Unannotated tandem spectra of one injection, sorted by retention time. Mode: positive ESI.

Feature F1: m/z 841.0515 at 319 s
213.188 (69), 226.959 (83), 263.057 (85), 263.761 (63), 278.208 (60), 285.839 (69), 291.003 (63), 304.121 (56), 310.747 (88), 374.885 (70), 395.114 (87), 416.849 (72), 427.137 (135), 428.144 (65), 437.190 (999), 437.714 (61), 438.197 (388), 439.202 (148), 440.207 (60), 440.884 (81), 441.207 (70), 455.202 (70), 462.061 (60), 475.874 (58), 477.121 (60), 494.102 (72), 543.158 (63), 553.345 (58), 565.149 (58), 576.953 (58), 658.835 (61), 662.728 (72), 679.096 (70), 680.715 (63), 701.354 (60), 758.326 (58)

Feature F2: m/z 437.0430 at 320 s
121.105 (937), 133.101 (693), 160.121 (652), 161.089 (856), 164.988 (571), 209.067 (999), 238.033 (408), 246.121 (836), 298.139 (571), 301.002 (265), 302.943 (550), 303.112 (795), 303.368 (591), 303.750 (754), 309.286 (795), 317.088 (652), 349.883 (612), 376.892 (815), 377.158 (734), 377.386 (204), 418.827 (265), 434.062 (428), 434.273 (408), 434.775 (408), 434.867 (102)

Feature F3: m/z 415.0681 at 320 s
99.044 (102), 99.086 (95), 105.074 (102), 107.087 (195), 111.044 (91), 117.070 (195), 119.086 (999), 120.090 (251), 121.065 (162), 129.058 (116), 133.065 (160), 134.067 (85), 135.083 (305), 136.077 (93), 149.020 (77), 151.075 (137), 152.072 (85), 184.091 (124), 189.120 (31), 207.212 (91), 225.081 (52), 258.077 (46), 260.003 (108), 280.187 (58), 309.339 (87), 329.119 (85), 337.033 (120), 368.031 (35), 395.480 (37)

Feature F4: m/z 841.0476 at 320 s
107.962 (95), 179.790 (64), 264.046 (85), 287.358 (54), 288.791 (66), 305.139 (93), 323.245 (83), 350.218 (110), 395.112 (68), 408.058 (101), 427.126 (112), 428.139 (72), 437.119 (62), 437.190 (999), 438.192 (188), 438.285 (108), 439.194 (83), 439.228 (85), 440.488 (70), 442.704 (68), 455.174 (54), 467.007 (95), 499.377 (81), 538.405 (81), 538.774 (70), 543.130 (74), 581.998 (60), 626.133 (97), 694.692 (68), 709.172 (68), 714.072 (66), 735.866 (54), 747.971 (85), 789.844 (58), 819.192 (64), 839.511 (58)

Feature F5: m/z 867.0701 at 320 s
161.937 (32), 184.948 (30), 239.004 (36), 239.786 (26), 288.960 (31), 322.087 (29), 329.014 (24), 359.667 (41), 362.409 (28), 370.195 (31), 374.107 (26), 407.162 (31), 414.196 (31), 423.065 (24), 437.167 (25), 437.201 (29), 448.966 (23), 451.923 (31), 452.549 (36), 453.168 (999), 454.172 (354), 455.170 (164), 455.237 (24), 456.171 (37), 457.150 (34), 457.380 (30), 459.174 (32), 477.287 (28), 491.580 (30), 578.322 (32), 601.060 (31), 612.059 (41), 665.519 (41), 696.151 (25), 708.398 (26), 751.099 (26)

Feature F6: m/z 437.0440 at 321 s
104.067 (331), 105.070 (266), 107.049 (355), 107.086 (278), 110.121 (266), 117.069 (278), 121.099 (502), 135.078 (242), 137.133 (284), 139.107 (248), 140.017 (272), 143.971 (272), 147.120 (414), 148.124 (284), 149.122 (278), 150.137 (331), 153.087 (272), 156.965 (260), 159.107 (260), 165.102 (272), 173.141 (260), 189.160 (473), 191.178 (402), 194.134 (296), 201.165 (361), 201.996 (290), 203.021 (266), 203.177 (999), 205.201 (301), 215.183 (290), 243.203 (248), 271.107 (290), 303.122 (727), 306.105 (266), 333.712 (260), 391.000 (290)

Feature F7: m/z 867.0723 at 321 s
290.887 (22), 437.192 (25), 453.166 (999), 454.171 (262), 455.166 (173), 456.165 (32)

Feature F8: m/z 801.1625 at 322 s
110.974 (71), 119.091 (74), 130.874 (72), 137.147 (92), 163.144 (86), 169.044 (163), 181.006 (76), 181.028 (92), 187.060 (484), 188.056 (87), 191.123 (104), 191.176 (94), 199.021 (104), 203.172 (72), 205.194 (76), 213.970 (66), 217.026 (161), 247.102 (69), 247.167 (67), 294.118 (72), 342.705 (66), 345.007 (76), 345.077 (999), 346.074 (298), 385.232 (98), 389.121 (67), 389.962 (71), 437.190 (119), 479.339 (138), 545.079 (71), 545.121 (66), 558.750 (82), 560.926 (84), 632.563 (66), 655.377 (121), 693.302 (66)

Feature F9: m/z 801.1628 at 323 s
149.129 (154), 155.034 (157), 161.137 (104), 169.047 (110), 178.142 (157), 181.017 (127), 187.057 (602), 188.063 (130), 189.057 (148), 199.020 (113), 217.030 (122), 265.120 (125), 275.007 (113), 283.152 (107), 289.921 (136), 319.029 (127), 327.942 (110), 333.908 (104), 345.079 (999), 346.076 (335), 352.321 (130), 363.089 (113), 370.079 (139), 375.108 (119), 397.048 (127), 403.331 (107), 428.246 (142), 436.194 (116), 437.193 (178), 438.208 (107), 479.335 (130), 530.838 (107), 553.062 (119), 621.339 (119), 655.350 (187), 709.085 (142)

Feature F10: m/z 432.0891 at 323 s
98.975 (440), 108.090 (537), 119.084 (999), 127.027 (451), 133.057 (408), 135.093 (354), 140.987 (451), 151.067 (473), 174.810 (54), 185.009 (387), 186.015 (451), 215.179 (365), 216.027 (419), 227.178 (333), 232.033 (644), 232.130 (516), 232.998 (408), 238.899 (354), 254.867 (376), 259.008 (193), 277.023 (387), 288.124 (322), 295.040 (462), 304.867 (408), 307.671 (333), 353.248 (376), 407.743 (54)

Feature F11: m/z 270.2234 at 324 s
102.868 (387), 112.920 (290), 119.085 (365), 135.088 (526), 145.936 (354), 152.011 (720), 158.188 (999), 159.194 (462), 160.075 (226), 167.029 (516), 170.852 (107), 181.060 (161), 183.122 (397), 207.845 (322), 230.925 (397), 258.995 (376)

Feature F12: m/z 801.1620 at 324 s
137.019 (357), 177.815 (764), 187.062 (408), 188.062 (408), 190.153 (245), 220.931 (285), 261.117 (255), 284.873 (459), 289.173 (235), 292.162 (336), 329.241 (449), 343.251 (489), 345.079 (999), 346.085 (296), 347.083 (449), 364.837 (296), 401.323 (530), 413.272 (479), 419.828 (449), 425.964 (316), 437.201 (316), 441.891 (245), 458.708 (51), 466.310 (92), 470.156 (449), 484.181 (285), 511.556 (51), 513.466 (377), 573.134 (326), 653.344 (306), 655.375 (469), 661.013 (347), 665.446 (184), 685.677 (377), 790.649 (306)

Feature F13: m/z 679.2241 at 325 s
129.983 (537), 151.146 (417), 166.060 (671), 267.156 (596), 320.887 (626), 337.950 (581), 398.827 (403), 421.000 (581), 430.316 (581), 437.191 (879), 438.313 (179), 439.155 (552), 445.169 (656), 455.173 (626), 460.893 (492), 484.189 (999), 501.001 (209), 503.811 (417), 524.311 (850), 542.828 (671), 560.257 (715), 593.195 (492), 605.189 (567), 615.006 (567), 621.410 (581), 626.466 (462), 639.615 (462), 667.321 (313), 677.312 (313), 677.427 (850), 677.468 (835), 677.566 (298)

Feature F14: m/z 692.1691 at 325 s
100.913 (330), 107.963 (398), 145.928 (514), 146.865 (262), 173.083 (398), 241.141 (407), 272.932 (388), 303.160 (378), 306.133 (398), 317.020 (369), 332.866 (427), 350.896 (388), 355.932 (213), 363.865 (291), 377.131 (271), 393.211 (378), 402.201 (262), 435.202 (252), 437.191 (999), 439.084 (349), 439.193 (301), 469.228 (340), 473.281 (340), 475.839 (359), 484.159 (330), 487.532 (262), 497.142 (320), 529.766 (349), 591.674 (213), 609.746 (271)

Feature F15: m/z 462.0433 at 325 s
185.896 (42), 236.023 (48), 258.109 (42), 271.088 (76), 273.101 (131), 275.086 (51), 285.102 (42), 287.085 (269), 287.861 (56), 288.081 (91), 289.088 (42), 291.102 (70), 300.089 (92), 301.098 (134), 301.157 (42), 302.104 (999), 303.109 (198), 308.136 (50), 318.102 (140), 320.663 (55), 333.019 (51), 333.125 (532), 334.126 (172), 335.127 (49), 335.158 (44), 345.359 (42), 350.990 (48), 351.134 (274), 352.135 (134), 359.135 (45), 360.132 (68), 361.125 (105), 378.156 (61), 379.128 (68), 404.024 (48), 445.220 (42)

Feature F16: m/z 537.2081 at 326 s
107.968 (537), 133.984 (629), 141.953 (555), 164.929 (685), 172.098 (93), 183.010 (592), 220.937 (462), 278.202 (666), 290.847 (851), 320.888 (703), 330.203 (389), 345.075 (629), 346.211 (592), 351.146 (315), 355.111 (648), 369.051 (703), 377.162 (999), 392.849 (481), 399.178 (166), 402.205 (407), 404.792 (333), 406.720 (481), 413.888 (777), 466.199 (610), 492.592 (315), 499.270 (740), 529.336 (444)

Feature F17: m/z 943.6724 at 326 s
133.980 (219), 226.945 (275), 231.897 (194), 293.085 (287), 345.926 (181), 402.010 (219), 428.251 (418), 433.039 (212), 446.931 (375), 449.986 (194), 455.038 (250), 458.965 (231), 474.972 (244), 476.817 (275), 484.182 (999), 485.170 (256), 486.183 (287), 487.783 (206), 506.801 (212), 531.257 (187), 565.182 (187), 587.147 (181), 614.973 (181), 633.059 (287), 640.961 (244), 651.728 (225), 652.302 (250), 661.126 (200), 669.293 (219), 702.884 (200), 780.998 (237), 790.415 (181), 849.075 (200), 864.747 (212), 877.819 (206), 882.152 (194)

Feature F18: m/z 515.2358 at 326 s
96.885 (500), 104.997 (566), 106.998 (500), 125.135 (488), 143.012 (500), 153.025 (55), 161.021 (577), 167.036 (344), 203.008 (422), 209.099 (155), 211.034 (389), 231.910 (266), 232.990 (455), 271.091 (477), 283.280 (422), 291.027 (289), 291.061 (588), 304.704 (255), 309.038 (100), 322.991 (200), 326.945 (455), 327.058 (999), 328.188 (511), 331.046 (111), 343.140 (466), 345.068 (244), 348.013 (200), 384.838 (422), 471.175 (333), 499.026 (278)

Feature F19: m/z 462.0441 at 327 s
131.860 (33), 202.169 (40), 203.058 (33), 230.068 (34), 231.083 (38), 257.076 (39), 259.088 (69), 260.089 (44), 271.085 (34), 272.090 (61), 273.099 (196), 274.110 (104), 275.082 (64), 277.084 (33), 287.084 (138), 288.082 (85), 289.097 (70), 296.098 (35), 300.086 (97), 301.098 (181), 302.106 (999), 303.106 (297), 304.081 (50), 304.103 (33), 313.723 (33), 318.100 (213), 319.104 (41), 332.968 (34), 333.123 (485), 334.126 (141), 351.133 (360), 352.135 (141), 360.132 (84), 361.124 (124), 379.127 (84), 380.126 (46)

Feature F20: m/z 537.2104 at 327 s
131.049 (507), 200.997 (999), 251.101 (650), 272.104 (555), 282.046 (428), 297.312 (365), 322.048 (872), 327.059 (555), 345.072 (571), 369.211 (603), 371.164 (571), 394.033 (809), 395.892 (301), 399.047 (650), 401.204 (428), 417.199 (539), 498.746 (492), 520.236 (301), 531.482 (365), 534.234 (682), 534.671 (777), 535.394 (698)

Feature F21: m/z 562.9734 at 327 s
131.050 (414), 152.021 (273), 167.032 (999), 169.036 (253), 197.899 (175), 202.093 (180), 226.169 (239), 235.005 (244), 266.987 (190), 271.098 (370), 272.097 (380), 273.116 (239), 285.042 (541), 293.007 (214), 293.077 (833), 294.085 (195), 309.043 (200), 310.050 (219), 311.088 (180), 329.062 (190), 345.065 (497), 346.052 (205), 347.093 (180), 348.433 (175), 353.163 (185), 355.910 (205), 356.996 (283), 363.067 (234), 363.103 (190), 395.484 (214), 457.040 (224), 473.087 (302), 521.113 (180), 524.109 (205), 541.041 (195), 560.362 (239)

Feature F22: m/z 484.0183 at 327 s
186.141 (705), 188.057 (921), 197.021 (607), 205.782 (98), 223.058 (705), 228.140 (999), 285.072 (607), 285.126 (470), 293.082 (940), 295.896 (490), 304.052 (960), 350.263 (98), 363.236 (607), 364.173 (235), 401.300 (705), 442.185 (784), 448.178 (568), 474.942 (725), 475.367 (568), 481.274 (568)

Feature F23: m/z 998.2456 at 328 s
107.964 (110), 156.941 (126), 158.964 (82), 273.054 (117), 290.322 (93), 293.081 (210), 316.050 (77), 327.125 (75), 337.033 (105), 408.062 (140), 427.161 (126), 434.850 (119), 449.160 (93), 451.149 (79), 468.712 (121), 484.072 (103), 484.181 (999), 485.187 (406), 485.435 (77), 486.182 (91), 492.896 (86), 511.836 (89), 537.391 (266), 537.953 (91), 538.407 (133), 570.071 (135), 577.843 (77), 616.079 (84), 642.116 (82), 657.115 (96), 675.875 (96), 681.136 (93), 750.041 (82), 751.045 (110), 759.621 (98), 803.185 (79)

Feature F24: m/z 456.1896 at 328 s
109.099 (680), 111.046 (720), 117.106 (560), 121.102 (613), 126.123 (480), 127.131 (493), 128.048 (626), 133.103 (666), 141.065 (506), 142.072 (480), 147.143 (520), 150.169 (613), 155.084 (546), 157.103 (999), 167.036 (813), 168.031 (640), 183.115 (533), 185.132 (440), 197.013 (586), 198.134 (426), 202.991 (480), 251.208 (426), 253.196 (960), 254.194 (613), 257.036 (640), 267.977 (520), 295.154 (693), 302.087 (453), 306.772 (440), 314.213 (426), 326.985 (546), 345.075 (480), 347.049 (680), 363.075 (786), 378.307 (520), 419.124 (533)

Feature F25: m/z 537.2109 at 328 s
121.028 (999), 129.990 (571), 140.954 (634), 208.891 (492), 227.064 (539), 259.172 (539), 263.044 (571), 276.273 (254), 287.210 (222), 294.019 (777), 302.173 (603), 305.911 (79), 308.027 (508), 308.786 (523), 332.144 (682), 344.842 (492), 347.096 (555), 351.142 (539), 357.139 (317), 363.068 (508), 369.192 (634), 401.232 (603), 420.285 (476), 437.197 (634), 475.344 (698), 521.148 (571)

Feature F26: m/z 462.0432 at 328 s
114.059 (269), 160.990 (287), 187.095 (347), 212.192 (281), 213.065 (263), 222.113 (329), 229.075 (221), 236.888 (239), 255.233 (257), 272.090 (215), 273.099 (311), 274.104 (341), 275.073 (227), 275.100 (215), 282.236 (227), 283.944 (305), 287.074 (431), 300.080 (347), 301.102 (622), 302.101 (999), 303.106 (790), 304.082 (239), 306.998 (317), 318.098 (485), 319.093 (227), 333.126 (515), 350.076 (293), 351.138 (335), 352.142 (515), 356.935 (209), 360.136 (227), 361.119 (239), 365.111 (227), 399.018 (245), 448.986 (269), 460.347 (239)

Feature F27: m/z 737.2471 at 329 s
133.087 (807), 241.144 (673), 272.104 (865), 314.033 (577), 321.240 (999), 333.203 (884), 345.056 (557), 350.848 (884), 379.186 (923), 380.194 (653), 381.297 (788), 392.769 (903), 401.088 (596), 401.184 (903), 401.267 (903), 416.906 (807), 418.024 (577), 424.659 (749), 437.194 (596), 456.971 (596), 458.269 (846), 468.052 (711), 481.260 (577), 485.167 (749), 521.389 (442), 541.804 (596), 565.129 (730), 566.138 (557), 567.939 (865), 613.734 (480), 633.990 (577), 645.695 (538), 665.349 (538), 689.670 (615), 703.353 (461), 735.616 (903)

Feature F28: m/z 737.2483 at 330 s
163.037 (767), 193.041 (660), 222.116 (999), 258.912 (553), 270.976 (517), 284.877 (660), 293.078 (624), 315.053 (678), 324.165 (517), 393.081 (535), 404.780 (428), 407.957 (624), 409.325 (481), 437.211 (642), 454.167 (392), 455.347 (464), 459.015 (553), 466.981 (607), 468.044 (660), 472.848 (731), 486.009 (910), 486.136 (446), 491.218 (481), 536.960 (695), 565.082 (500), 566.943 (553), 575.887 (588), 621.489 (695), 657.374 (553), 663.271 (553), 664.035 (500), 676.929 (892), 697.564 (588), 729.949 (731), 735.493 (571), 737.248 (446)

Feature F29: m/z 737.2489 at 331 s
226.948 (476), 276.971 (460), 322.194 (587), 323.224 (634), 326.887 (793), 333.102 (381), 343.140 (603), 371.203 (571), 387.142 (412), 416.817 (999), 437.213 (555), 438.189 (476), 447.289 (729), 449.101 (793), 465.305 (555), 466.865 (491), 467.110 (650), 537.389 (491), 538.405 (840), 566.134 (603), 584.392 (634), 602.256 (476), 608.205 (872), 619.200 (523), 622.473 (476), 623.769 (714), 647.204 (714), 686.137 (555), 688.923 (555), 690.382 (761), 706.402 (396), 718.456 (666), 729.138 (460), 731.095 (523), 733.783 (539), 735.536 (666)

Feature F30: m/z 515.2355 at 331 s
105.000 (272), 107.968 (414), 115.022 (504), 115.077 (50), 121.030 (353), 133.039 (313), 143.014 (999), 152.075 (333), 155.054 (383), 161.021 (404), 162.020 (131), 191.044 (555), 261.121 (454), 262.796 (182), 266.870 (474), 273.034 (323), 277.048 (343), 279.095 (343), 279.295 (202), 289.082 (434), 321.137 (535), 322.051 (222), 331.245 (212), 334.844 (333), 343.137 (333), 352.008 (353), 352.292 (121), 353.309 (141), 360.328 (232), 363.027 (242), 367.073 (222), 402.840 (333), 433.100 (212), 436.507 (282)

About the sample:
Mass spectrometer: maXis
Study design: Spectral library of NIH Natural Product Library compounds, each acquired as a single pure compound at 10 µM in methanol by LC-MS/MS. There is no biological comparison; the runs serve as reference spectra.
Run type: standard
Method: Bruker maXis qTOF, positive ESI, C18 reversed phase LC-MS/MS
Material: natural product library compound MLS001141399
Project: NIH Natural Products Library
Accession: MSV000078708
